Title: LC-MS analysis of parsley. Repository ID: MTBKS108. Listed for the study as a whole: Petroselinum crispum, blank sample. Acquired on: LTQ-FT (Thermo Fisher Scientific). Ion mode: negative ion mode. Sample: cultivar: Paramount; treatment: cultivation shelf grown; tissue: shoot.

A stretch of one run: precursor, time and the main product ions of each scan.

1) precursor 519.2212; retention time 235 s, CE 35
171.1728   27.1, 241.9350   18.8, 252.2910   15.3, 290.3043   16.5, 290.3564   15.0, 311.8612   15.1, 328.1852   14.1, 478.8798   14.2, 478.9918   14.2, 481.0423   15.2, 490.9392   32.9, 492.4044   28.0, 502.5131   35.3, 510.7251   18.5, 513.1864   14.5, 513.3207   20.4, 513.4008   14.0, 519.2155   100.0

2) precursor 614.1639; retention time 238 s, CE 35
291.7338   18.4, 502.5182   20.3, 516.8660   21.9, 516.9744   56.1, 517.5963   17.4, 517.7231   100.0, 518.0950   34.2, 518.2602   26.4, 518.4688   23.4, 537.9222   20.2, 552.8591   18.6, 560.3250   62.4, 563.2679   20.4, 563.6926   20.1, 594.6620   21.0, 597.2750   20.7, 610.5735   58.8, 611.4290   21.2

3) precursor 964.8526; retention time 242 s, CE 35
315.3820   20.8, 481.1383   59.2, 516.9767   88.7, 517.7220   76.5, 518.0920   40.3, 519.2170   100.0, 562.9583   48.4, 614.1960   43.9, 614.7460   96.5, 615.8018   47.2, 637.4633   21.0, 637.6270   22.4, 675.7687   84.1, 677.0375   67.6, 691.8654   36.5, 747.5540   22.8, 747.8984   26.5, 750.2162   87.6

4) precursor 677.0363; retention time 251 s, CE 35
290.7238   24.4, 483.0830   35.4, 483.7306   38.5, 516.9767   37.1, 517.7219   75.9, 518.0925   35.0, 518.8466   57.6, 519.2195   100.0, 519.5973   28.6, 520.2143   35.2, 559.8798   25.8, 560.3268   79.7, 560.7665   20.2, 561.1979   52.9, 610.5728   40.9, 614.7466   84.9, 615.7980   31.4, 677.0350   61.7

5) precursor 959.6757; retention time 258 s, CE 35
482.1047   54.4, 483.0821   52.7, 516.9777   87.4, 517.3559   38.4, 517.7216   89.5, 519.2180   68.6, 560.3268   66.4, 561.6372   41.1, 562.9603   96.1, 610.5761   60.0, 614.1898   62.0, 614.7475   75.5, 615.8040   32.3, 673.2271   56.7, 675.7628   66.8, 677.0353   75.4, 750.2151   100.0, 846.0853   57.7

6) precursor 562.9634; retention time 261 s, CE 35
180.9445   21.0, 181.8134   22.3, 211.1859   27.1, 211.2007   19.5, 479.8556   47.0, 483.7293   50.3, 516.9783   41.9, 517.3432   23.5, 517.7181   100.0, 518.9670   28.9, 519.2168   99.2, 531.8751   26.7, 532.1713   24.1, 532.2984   20.9, 540.4539   19.4, 540.6429   19.9, 560.7612   37.6, 561.1785   18.2

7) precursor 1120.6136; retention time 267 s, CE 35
483.7259   46.8, 516.7286   26.5, 516.9771   73.4, 517.7212   63.0, 519.2169   100.0, 520.2228   39.2, 560.3253   44.3, 561.1995   55.6, 561.6402   25.7, 563.8460   60.5, 612.6504   98.0, 750.2051   48.8, 838.1940   29.9, 846.0873   47.2, 847.0686   48.8, 921.2964   33.2, 962.2582   88.8, 1105.5394   36.3

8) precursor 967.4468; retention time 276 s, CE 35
483.0752   30.3, 516.9763   85.6, 517.1036   20.9, 517.4709   21.0, 517.7227   83.9, 518.0942   24.8, 519.2159   85.3, 561.2053   50.1, 563.8407   63.8, 563.9893   21.8, 614.7458   100.0, 642.1764   30.2, 747.0959   75.0, 839.1703   51.8, 846.0616   38.8, 960.9982   24.4, 962.2585   96.8, 964.8320   45.9

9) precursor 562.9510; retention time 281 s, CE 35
302.8188   25.8, 325.1609   51.7, 336.7495   33.5, 351.1393   28.2, 420.2748   28.2, 421.3107   27.1, 479.8556   64.9, 482.1074   49.7, 502.3420   27.1, 517.7224   66.4, 518.9584   28.5, 519.2156   100.0, 520.2204   40.3, 520.7187   58.7, 557.8582   45.7, 559.4529   46.3, 560.3279   97.7, 561.0550   27.4

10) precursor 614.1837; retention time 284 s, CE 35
254.0368   19.2, 271.3109   21.8, 482.1055   33.9, 482.4355   28.8, 491.1397   18.1, 516.9766   75.1, 517.4568   19.3, 517.7229   61.6, 519.2137   63.6, 520.8522   19.8, 560.3250   61.9, 560.7587   34.6, 561.3304   19.6, 562.9583   38.9, 563.2532   18.4, 563.8414   46.2, 612.6520   100.0, 614.1777   66.4

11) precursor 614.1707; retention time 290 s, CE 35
161.1460   21.0, 168.1940   19.6, 171.1111   19.6, 226.7948   27.5, 272.3375   19.5, 329.8408   23.8, 483.7278   38.4, 502.5107   57.0, 516.8594   31.3, 516.9784   63.9, 517.7230   84.9, 518.0908   34.8, 518.8420   51.9, 519.2184   100.0, 580.6627   21.7, 593.7927   19.2, 610.5728   48.2, 612.6525   86.9

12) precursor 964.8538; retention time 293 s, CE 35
481.1406   44.8, 516.0651   20.9, 516.9767   74.6, 517.7225   100.0, 517.8559   27.8, 518.4699   25.1, 519.2195   60.0, 520.2134   34.0, 560.1788   20.2, 560.3262   59.1, 561.6313   22.3, 562.0812   67.7, 610.5696   44.8, 614.1650   90.2, 763.7705   20.6, 764.2240   22.8, 821.5823   30.8, 959.7155   39.4

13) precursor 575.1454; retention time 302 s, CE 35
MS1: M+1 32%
156.9217   27.9, 278.3174   20.3, 278.3385   23.7, 425.1981   35.3, 481.3323   19.6, 516.9788   44.1, 517.1779   26.6, 517.7236   94.8, 519.1294   20.5, 519.2170   100.0, 520.2172   38.1, 520.7230   23.4, 560.1583   22.7, 561.2013   80.6, 562.0782   94.0, 562.9556   95.3, 563.8450   46.4, 563.9856   25.5

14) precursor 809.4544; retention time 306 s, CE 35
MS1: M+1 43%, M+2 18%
228.8516   25.0, 228.8855   23.4, 325.1459   35.1, 482.1041   24.4, 483.7267   61.0, 516.9786   72.9, 517.7211   100.0, 518.0971   37.5, 518.4661   38.6, 519.2155   54.8, 562.0796   89.8, 562.9560   97.6, 563.8401   66.9, 611.4190   24.7, 614.1593   97.5, 673.2239   42.8, 751.7739   41.1, 767.7533   25.6

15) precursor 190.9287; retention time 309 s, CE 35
146.9386   100.0

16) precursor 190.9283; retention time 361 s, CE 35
146.9386   100.0

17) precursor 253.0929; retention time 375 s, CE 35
55.0516   11.2, 65.0910   11.0, 65.0925   10.4, 82.9859   11.5, 97.1128   13.4, 114.0148   12.8, 118.9415   10.6, 127.9427   11.4, 151.9637   12.2, 161.8510   15.7, 165.1941   11.6, 180.0168   10.3, 180.0232   12.1, 189.0475   15.5, 206.9909   100.0, 207.0107   20.0, 208.9041   10.7, 208.9139   26.2

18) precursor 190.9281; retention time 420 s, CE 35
146.9386   100.0

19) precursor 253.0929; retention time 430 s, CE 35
74.0039   7.1, 103.9013   7.8, 108.0949   7.0, 109.8550   10.1, 112.9214   9.7, 112.9315   7.5, 112.9327   8.2, 137.8601   6.5, 138.9368   9.4, 138.9508   9.0, 146.0371   6.8, 146.0544   7.3, 169.9986   6.5, 176.0449   10.8, 176.0629   8.1, 206.9910   100.0, 207.0092   22.0, 215.0922   7.5

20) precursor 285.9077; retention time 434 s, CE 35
78.9295   4.2, 82.1073   5.3, 93.8909   4.5, 167.9693   4.2, 174.0179   5.2, 192.0159   6.2, 211.1265   4.4, 239.9030   100.0, 239.9205   20.5, 251.1863   7.7, 276.9093   4.3

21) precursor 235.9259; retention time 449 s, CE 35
75.9234   4.3, 76.0263   4.6, 79.0212   4.3, 108.9357   4.8, 142.1606   4.0, 145.9309   100.0, 147.9648   7.8, 161.0515   4.1, 165.0461   6.3, 191.9361   30.5, 191.9546   75.7, 210.2254   5.9, 223.1320   4.1

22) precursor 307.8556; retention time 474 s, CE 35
70.0673   53.4, 77.9228   53.8, 77.9248   67.7, 77.9342   56.7, 79.1133   54.7, 81.0022   54.7, 82.9285   61.1, 83.0219   56.4, 83.0235   69.9, 110.0819   59.5, 165.8756   67.1, 198.8982   60.6, 198.9117   54.1, 233.9392   100.0, 237.2851   66.5, 263.9331   54.3, 279.8827   72.0, 286.8822   57.7

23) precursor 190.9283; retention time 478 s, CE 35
146.9386   100.0

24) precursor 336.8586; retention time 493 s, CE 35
91.9458   19.2, 95.8577   24.4, 103.9921   22.7, 111.9281   20.2, 111.9405   19.6, 124.0851   46.6, 153.9019   51.7, 164.0931   20.4, 164.0969   29.8, 192.2445   43.8, 205.9884   36.6, 217.2737   24.3, 292.8679   100.0, 292.8853   34.6, 327.7379   54.0

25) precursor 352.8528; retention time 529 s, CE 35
109.1442   10.7, 109.1489   11.4, 133.0983   12.9, 138.9353   17.1, 205.2321   10.1, 211.8722   13.7, 211.8920   13.1, 242.0435   11.2, 242.0779   10.4, 242.1350   11.7, 252.8889   10.9, 262.8228   10.9, 301.0281   16.7, 306.9996   13.0, 307.0826   100.0, 308.8816   43.8, 327.7449   13.9, 327.8502   10.6

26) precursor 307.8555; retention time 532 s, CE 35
73.0717   50.8, 73.0737   51.8, 77.0906   48.0, 88.0466   56.7, 131.0562   42.1, 131.0677   74.0, 170.0369   42.9, 191.9152   58.6, 207.8480   53.7, 225.7886   100.0, 247.0526   47.0, 247.1080   76.4, 247.1461   42.8, 247.1532   50.8, 247.1859   53.0, 263.9189   51.3, 300.1839   52.1, 301.9888   59.6

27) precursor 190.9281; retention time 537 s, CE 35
146.9386   100.0

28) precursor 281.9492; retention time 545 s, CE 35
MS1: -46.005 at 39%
76.0709   4.6, 95.1220   5.1, 95.1309   4.0, 108.9265   4.1, 226.8692   6.5, 235.9445   100.0, 235.9622   16.5, 275.1867   6.1

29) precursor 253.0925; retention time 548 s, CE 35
55.9968   17.4, 63.9848   18.7, 71.9373   20.9, 76.0414   23.9, 78.9656   19.6, 82.9817   26.4, 90.8619   26.9, 90.8727   23.8, 90.8765   28.8, 109.9236   18.9, 111.9661   20.4, 111.9712   27.0, 122.8862   26.1, 122.8950   17.6, 147.0498   21.9, 206.9905   100.0, 207.0089   22.6

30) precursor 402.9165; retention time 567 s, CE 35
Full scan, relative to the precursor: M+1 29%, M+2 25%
288.9362   100.0

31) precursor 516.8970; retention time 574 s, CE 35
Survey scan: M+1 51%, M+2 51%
135.8942   9.1, 183.7939   8.6, 230.2525   8.0, 308.1951   10.4, 383.9958   11.0, 396.8885   8.5, 402.6694   9.8, 402.9166   100.0, 402.9902   7.7, 403.1703   10.0, 411.6918   15.1, 466.3442   8.4, 466.5623   11.5, 477.8900   11.1, 481.8896   7.5, 482.1056   28.1, 483.0765   23.4, 514.1072   8.6

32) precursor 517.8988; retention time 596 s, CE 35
185.0163   61.1, 209.1369   63.1, 211.2495   100.0, 222.0124   65.7, 237.0002   67.7, 237.0513   62.8, 247.2852   77.6, 263.2178   75.4, 266.8517   64.7, 286.7301   71.6, 286.7758   55.5, 320.1085   62.6, 325.1499   96.4, 424.7049   57.1, 478.6690   73.5, 509.5368   84.6, 509.7564   60.6, 509.8189   77.2

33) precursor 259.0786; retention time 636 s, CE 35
80.0515   4.2, 174.9561   100.0, 190.9286   9.7, 213.0730   10.1

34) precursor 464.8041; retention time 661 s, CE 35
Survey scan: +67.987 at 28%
123.9178   26.3, 179.1174   27.4, 190.7731   29.4, 215.9346   25.9, 215.9858   43.3, 270.7873   35.7, 270.8248   33.5, 283.0803   26.8, 283.1387   32.5, 291.3215   26.5, 300.7261   44.0, 300.7881   31.0, 325.1413   64.8, 380.8440   100.0, 390.6751   26.7, 397.1950   51.3, 420.0305   27.1, 428.3782   55.5

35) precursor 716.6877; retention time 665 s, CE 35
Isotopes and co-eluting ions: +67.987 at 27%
336.3047   26.1, 401.7463   40.4, 478.4190   30.5, 479.8546   62.0, 480.1754   47.6, 481.1382   77.5, 516.3397   24.6, 516.7277   40.6, 516.9769   60.8, 517.3626   26.0, 517.7241   100.0, 519.3508   29.5, 531.9581   31.8, 537.7186   29.8, 596.1828   34.4, 614.1891   49.7, 614.7441   76.3, 677.0385   89.3

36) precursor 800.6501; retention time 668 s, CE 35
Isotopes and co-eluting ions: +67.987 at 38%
226.8892   18.3, 440.8938   16.5, 456.0168   18.6, 482.4258   18.1, 516.9775   68.6, 517.7213   79.7, 518.1017   35.2, 561.2034   61.3, 561.6512   23.4, 562.0804   69.1, 562.9580   78.9, 568.8952   18.2, 612.6524   45.4, 612.8322   18.2, 614.1707   47.5, 614.7479   100.0, 615.8056   26.0, 710.1809   17.4

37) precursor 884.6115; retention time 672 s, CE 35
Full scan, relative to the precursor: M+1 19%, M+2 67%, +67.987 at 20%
394.8209   32.0, 481.1367   28.3, 483.7254   40.1, 509.2756   28.5, 516.9770   42.0, 517.3566   27.6, 517.7238   63.1, 518.8438   44.8, 560.0547   25.8, 562.0793   81.4, 562.9583   58.4, 563.8407   32.6, 612.6533   29.9, 614.7485   100.0, 674.4863   32.5, 690.6841   19.0, 750.2196   86.6, 843.1082   75.9

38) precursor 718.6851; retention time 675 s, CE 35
364.1687   20.9, 482.4258   37.5, 483.7298   35.4, 516.9765   85.5, 517.3516   18.9, 517.4703   26.2, 517.7264   61.7, 519.2184   100.0, 519.3369   21.7, 535.0232   25.5, 559.4598   29.5, 562.0782   89.8, 562.9561   70.7, 610.5732   58.6, 612.6475   45.0, 614.7460   36.0, 615.6375   19.8, 615.7976   35.3

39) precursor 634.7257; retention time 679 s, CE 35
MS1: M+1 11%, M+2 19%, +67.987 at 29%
183.9086   21.4, 354.0925   14.6, 354.1840   17.6, 354.2254   13.6, 481.2449   20.4, 483.7271   32.8, 493.3223   21.9, 517.7211   100.0, 518.5936   14.1, 519.2195   79.3, 521.2183   31.1, 552.9565   14.4, 561.1991   40.6, 562.9598   87.7, 612.6580   37.0, 613.6767   29.7, 614.4515   19.8, 614.7501   90.6

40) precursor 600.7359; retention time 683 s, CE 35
405.9319   16.4, 445.3222   20.4, 469.9704   16.2, 481.1399   51.1, 483.0788   50.1, 483.7273   27.8, 483.8770   24.1, 516.9728   66.5, 517.4890   16.5, 517.7209   100.0, 526.4295   17.4, 535.5316   16.7, 558.1891   21.2, 560.1932   16.5, 560.3320   65.9, 562.9594   64.3, 563.5560   16.1, 563.8399   43.5

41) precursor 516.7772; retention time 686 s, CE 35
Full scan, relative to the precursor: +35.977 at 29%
175.0249   100.0, 183.2277   47.4, 187.0705   37.1, 191.7830   35.3, 211.7813   38.9, 299.2810   43.8, 342.2336   34.6, 393.2025   40.5, 393.2618   34.1, 393.3797   59.0, 418.3851   77.0, 422.7924   48.9, 430.3002   62.9, 435.8904   54.8, 446.2261   43.1, 450.5053   49.2, 514.9040   48.2, 515.0585   41.0

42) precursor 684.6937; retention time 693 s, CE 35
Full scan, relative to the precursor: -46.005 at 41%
196.8678   20.5, 432.8577   56.5, 483.7282   37.2, 516.8215   100.0, 517.7164   46.7, 518.1002   29.1, 519.2195   82.9, 520.0872   20.6, 520.2194   24.8, 561.4692   22.1, 561.6388   35.5, 562.0776   81.3, 562.5138   22.0, 562.9589   60.4, 600.7822   78.6, 600.9587   20.1, 612.6533   95.6, 673.2345   26.3

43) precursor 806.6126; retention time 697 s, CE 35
479.8524   38.3, 480.1765   38.5, 483.0755   53.6, 483.7287   34.0, 507.6205   36.1, 516.2304   43.2, 517.7233   100.0, 560.7607   41.7, 562.0790   79.2, 562.9619   53.4, 572.2262   28.1, 612.6532   93.1, 614.1749   69.6, 614.7484   84.8, 615.8073   50.7, 671.9830   45.3, 673.2347   55.2, 750.2137   70.0

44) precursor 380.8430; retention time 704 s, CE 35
296.8821   100.0, 297.0110   4.7, 297.1387   4.8, 342.1118   5.3

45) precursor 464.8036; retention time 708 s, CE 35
238.2833   5.0, 280.9952   55.5, 329.0871   100.0, 425.1178   4.1, 425.1842   5.7, 439.3841   4.5, 447.0105   10.0

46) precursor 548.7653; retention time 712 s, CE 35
153.0289   21.4, 181.0093   21.8, 192.0442   26.0, 260.8589   27.2, 294.1945   24.6, 310.2981   26.3, 325.1458   21.6, 359.3500   23.3, 380.7889   21.4, 404.9049   24.2, 475.5020   24.8, 479.8521   28.7, 483.7283   62.1, 516.2310   31.4, 516.9791   100.0, 517.7139   46.6, 518.1049   49.5, 519.2189   94.6

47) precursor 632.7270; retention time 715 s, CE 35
177.1498   17.6, 200.1839   18.3, 475.6589   18.3, 502.5198   29.6, 516.9776   44.2, 517.5909   20.5, 517.7209   77.8, 519.2205   100.0, 560.3249   32.7, 560.8436   19.5, 561.2038   60.1, 562.9593   60.9, 568.1436   27.8, 613.7020   16.3, 614.1918   59.5, 614.7499   69.5, 620.2189   16.3, 620.3485   17.9

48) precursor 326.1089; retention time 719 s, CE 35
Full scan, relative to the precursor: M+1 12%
78.0731   68.2, 78.0776   86.5, 83.8912   70.3, 86.9733   71.1, 86.9785   72.8, 94.9797   78.0, 94.9824   75.0, 109.9962   100.0, 120.9714   71.0, 126.1112   70.5, 137.9086   77.1, 142.0912   70.2, 142.1001   82.1, 142.1084   71.6, 156.1365   73.3, 231.0177   99.7, 248.9667   82.1, 302.1897   83.5

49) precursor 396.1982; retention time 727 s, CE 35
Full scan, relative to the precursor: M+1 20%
126.9417   66.4, 135.8982   100.0, 156.1731   57.6, 165.1850   51.0, 167.0711   61.3, 226.8264   60.2, 239.8797   46.0, 239.9235   61.8, 240.9734   44.6, 271.8976   57.6, 276.3423   57.6

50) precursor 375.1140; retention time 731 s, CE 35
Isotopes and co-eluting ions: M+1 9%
110.9764   71.6, 191.7908   84.8, 208.8526   100.0, 218.0950   62.9, 218.1001   88.9, 261.3085   74.0, 273.2996   81.5, 289.8972   62.8, 289.9544   89.5, 332.9339   61.7, 333.0039   57.1, 368.3690   67.2

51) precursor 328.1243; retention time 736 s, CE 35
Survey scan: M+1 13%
88.9384   12.6, 88.9426   10.7, 90.9890   11.8, 90.9928   12.0, 145.0620   44.8, 146.0459   100.0, 146.0657   20.4, 154.8520   11.3, 154.8657   10.1, 154.8739   11.5, 154.8831   12.3, 172.8819   10.6, 194.1122   17.8, 256.1697   11.1, 256.2190   11.8, 261.0234   25.5, 315.7616   10.2

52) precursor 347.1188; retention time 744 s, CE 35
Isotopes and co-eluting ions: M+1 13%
101.0639   10.1, 101.0667   14.9, 101.0790   10.0, 136.1659   22.6, 149.0129   9.6, 149.0238   9.8, 165.0406   100.0, 165.0569   14.2, 189.9826   11.9, 217.2780   9.7, 225.0977   12.2, 225.1252   9.9, 226.7976   18.5, 242.8610   14.6, 278.2185   11.8, 278.2668   9.6, 318.0874   10.1

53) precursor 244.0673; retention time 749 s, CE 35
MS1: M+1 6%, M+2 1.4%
90.9799   42.8, 105.0881   98.5, 122.1535   47.8, 122.1579   42.3, 152.9219   49.5, 152.9285   59.2, 152.9351   49.9, 154.1714   47.6, 156.0944   48.8, 157.1250   45.4, 168.0702   49.0, 168.0802   52.5, 168.0864   52.0, 193.7727   43.6, 193.7803   56.9, 209.0656   100.0, 223.0595   49.5, 240.2666   48.7

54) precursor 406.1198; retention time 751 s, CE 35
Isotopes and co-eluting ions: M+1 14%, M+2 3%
343.1238   100.0, 344.1274   13.8

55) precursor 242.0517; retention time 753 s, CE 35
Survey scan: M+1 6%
59.9387   63.4, 61.0166   58.8, 61.0180   68.4, 64.0552   86.5, 73.8909   55.8, 95.9599   59.2, 102.0947   69.8, 102.8835   57.7, 105.0080   72.4, 106.9330   55.9, 132.9178   54.5, 135.1344   60.8, 152.9991   69.1, 188.2335   76.2, 189.9397   77.3, 214.2529   71.5, 214.2592   54.6, 218.2259   100.0

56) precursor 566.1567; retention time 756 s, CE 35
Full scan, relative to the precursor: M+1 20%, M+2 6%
323.0282   4.2, 404.1047   28.1, 405.1097   6.3, 503.1620   100.0, 504.1658   29.6, 505.1681   6.1, 516.9784   6.1, 517.7186   4.1, 519.2171   9.0, 560.3283   5.2, 562.9569   6.4

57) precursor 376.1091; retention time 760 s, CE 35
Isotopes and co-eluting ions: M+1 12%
98.9268   98.9, 101.9761   100.0, 143.0749   97.9, 155.9357   69.5, 155.9451   88.9, 163.8214   65.1, 163.8307   70.4, 169.0907   97.1, 169.0974   87.6, 214.0461   69.1, 214.0748   70.8, 302.1880   71.6

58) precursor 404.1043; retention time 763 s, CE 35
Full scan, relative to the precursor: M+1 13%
116.8685   59.2, 116.8735   64.5, 119.0861   74.2, 124.1575   63.3, 125.0422   49.3, 126.8620   43.0, 132.0390   42.4, 162.1128   39.8, 207.1934   40.3, 207.2347   70.3, 263.1636   44.9, 301.6693   54.6, 303.0487   50.4, 310.3828   44.4, 402.2766   100.0

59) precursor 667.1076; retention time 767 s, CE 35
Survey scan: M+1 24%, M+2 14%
224.2855   19.6, 286.0263   19.3, 425.1775   23.3, 483.7256   18.6, 502.4822   19.8, 516.2446   28.4, 516.9778   69.2, 517.7228   100.0, 519.2203   32.0, 520.0967   24.9, 561.6372   22.0, 562.5215   26.4, 562.9555   66.1, 563.8398   42.7, 576.5608   24.3, 612.6542   49.3, 614.1334   31.1, 614.2020   26.8

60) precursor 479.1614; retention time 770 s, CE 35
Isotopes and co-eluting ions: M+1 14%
157.0540   65.8, 185.8456   50.4, 203.8210   83.8, 270.9347   57.1, 270.9485   39.7, 270.9839   73.9, 271.0635   44.1, 346.1104   86.4, 351.7821   39.5, 351.8363   42.5, 351.8932   37.8, 405.3711   100.0, 438.8089   55.9, 460.7415   38.2, 460.7872   54.9, 460.8716   62.4

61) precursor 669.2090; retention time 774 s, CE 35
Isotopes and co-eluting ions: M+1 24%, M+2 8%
244.1365   25.4, 452.1992   15.5, 482.1077   43.9, 482.7475   15.0, 516.9763   35.2, 517.3441   15.0, 517.7219   63.8, 519.0499   14.8, 519.2169   64.1, 521.2295   16.1, 521.4683   19.9, 560.3256   62.1, 561.2008   42.5, 562.4496   17.8, 562.5062   23.4, 614.1680   53.5, 614.7452   100.0, 615.8000   39.1

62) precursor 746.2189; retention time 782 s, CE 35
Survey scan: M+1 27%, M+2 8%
251.9161   29.0, 479.8570   59.0, 480.1774   65.2, 481.8972   34.2, 482.1092   62.4, 483.0738   50.2, 516.9796   100.0, 518.4695   65.8, 519.5895   34.4, 560.3300   73.5, 563.8351   94.4, 582.6854   31.4, 612.6564   57.7, 613.7154   44.5, 615.7998   56.2, 629.8058   39.0, 671.9753   61.5, 673.2230   53.1

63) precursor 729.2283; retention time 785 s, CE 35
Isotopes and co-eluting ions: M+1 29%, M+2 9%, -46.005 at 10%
374.0332   24.2, 480.1684   26.3, 482.1057   40.4, 483.7288   40.0, 516.9786   50.3, 517.0313   24.0, 517.7235   91.8, 518.9518   25.9, 519.2163   100.0, 528.4127   22.0, 560.3306   50.5, 562.5239   25.1, 562.9573   86.2, 614.1797   56.0, 614.7462   88.6, 671.9725   48.8, 673.2282   41.4, 677.0289   51.3

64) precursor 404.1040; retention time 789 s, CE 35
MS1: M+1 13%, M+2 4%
123.8981   15.0, 162.0522   14.8, 187.8430   15.4, 189.9647   20.0, 191.1044   13.7, 191.1289   17.9, 199.9153   14.0, 242.0524   42.5, 276.2418   15.1, 280.2299   13.4, 280.2651   18.0, 300.0997   16.1, 314.9287   17.0, 338.2899   13.2, 341.0382   18.8, 341.1085   100.0, 398.0716   14.3, 398.1200   15.2

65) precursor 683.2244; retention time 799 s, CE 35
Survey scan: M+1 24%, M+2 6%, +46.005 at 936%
374.7848   21.9, 482.1038   41.7, 516.9788   30.0, 517.4753   23.3, 517.7216   100.0, 518.4658   24.1, 518.7133   27.6, 518.9651   28.7, 520.3418   35.2, 520.7194   35.2, 560.3264   34.1, 560.7700   34.4, 562.0830   47.2, 562.9596   89.9, 563.5302   25.7, 563.8432   64.0, 564.1315   34.7, 614.7443   64.2

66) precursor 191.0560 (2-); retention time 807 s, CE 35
85.0294   6.6, 127.0400   19.3, 153.0192   7.0, 155.0350   10.8, 171.0300   16.8, 173.0455   89.6, 191.0561   100.0

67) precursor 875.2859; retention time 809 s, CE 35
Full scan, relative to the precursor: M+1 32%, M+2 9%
481.1392   26.5, 482.4222   38.5, 483.0775   50.8, 483.1829   26.1, 517.7238   55.2, 520.2217   26.3, 520.3374   41.0, 520.4714   37.6, 552.7632   56.3, 552.9781   21.8, 560.7605   29.2, 562.0748   49.3, 562.9594   100.0, 563.8473   80.3, 614.1808   92.9, 614.7507   23.6, 748.6547   76.8, 750.2094   80.6

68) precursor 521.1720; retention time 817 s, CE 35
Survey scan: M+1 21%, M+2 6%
140.9767   18.7, 140.9841   16.4, 159.8859   17.1, 181.8004   17.3, 195.1263   13.0, 245.1897   13.4, 245.2361   15.7, 251.2495   31.3, 310.7803   13.4, 459.5138   12.6, 477.4058   20.9, 477.4570   12.7, 480.5008   39.4, 480.5702   14.7, 483.0783   39.6, 488.8358   12.6, 517.2308   16.4, 517.7228   100.0

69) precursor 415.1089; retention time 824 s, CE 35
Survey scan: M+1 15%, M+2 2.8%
108.8701   57.3, 109.1282   48.5, 122.0950   44.4, 123.8798   63.2, 137.1066   44.5, 144.1166   53.4, 146.8859   45.6, 194.8372   46.6, 194.8417   47.2, 274.3221   64.3, 289.9380   91.5, 367.9315   49.5, 375.9938   44.7, 381.9096   48.5, 382.1123   63.0, 385.0361   44.1, 385.1812   46.3, 411.1971   100.0

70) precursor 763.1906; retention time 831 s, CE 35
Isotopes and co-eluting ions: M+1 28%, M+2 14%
482.0032   23.9, 482.2188   26.0, 482.4309   28.2, 483.0726   38.4, 517.7242   100.0, 519.2177   43.1, 560.3328   44.3, 560.7659   30.4, 561.1996   43.0, 563.8416   56.0, 614.7468   65.7, 673.2301   49.0, 674.4876   29.6, 678.4600   23.4, 721.4384   29.8, 725.5309   21.3, 748.6429   30.7, 750.9997   20.3

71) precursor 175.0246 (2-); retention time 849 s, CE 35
113.0245   4.8, 115.0036   100.0, 131.0349   9.5, 175.0248   34.9

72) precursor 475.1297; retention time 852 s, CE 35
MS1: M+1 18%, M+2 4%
141.0631   52.3, 141.0971   75.8, 155.9305   56.7, 163.9110   51.0, 179.0824   50.0, 179.1266   54.4, 179.1512   47.3, 237.8776   59.9, 237.9364   57.0, 260.1100   56.0, 272.9542   57.8, 278.8928   67.5, 312.0841   60.4, 353.4118   78.1, 422.8010   100.0, 422.8795   60.4, 422.9583   48.7, 422.9993   58.3

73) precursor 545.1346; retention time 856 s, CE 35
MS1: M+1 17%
202.7737   19.8, 202.9702   9.5, 203.0199   100.0, 213.7507   11.2, 289.1518   10.4, 450.9254   12.3, 468.4375   8.7, 480.4364   8.7, 480.7079   13.6, 517.2211   13.9, 517.3979   10.2, 517.4737   15.4, 517.7228   64.9, 520.3421   11.5, 520.4703   13.1, 520.7182   16.2, 520.8499   18.9, 521.0858   10.0

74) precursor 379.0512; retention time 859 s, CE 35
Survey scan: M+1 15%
114.8426   100.0, 117.0870   99.9, 164.8336   71.8, 164.8409   68.1, 168.1118   72.3, 168.8867   85.9, 192.1011   82.3, 268.1080   69.0, 309.8144   66.8, 359.1146   70.9
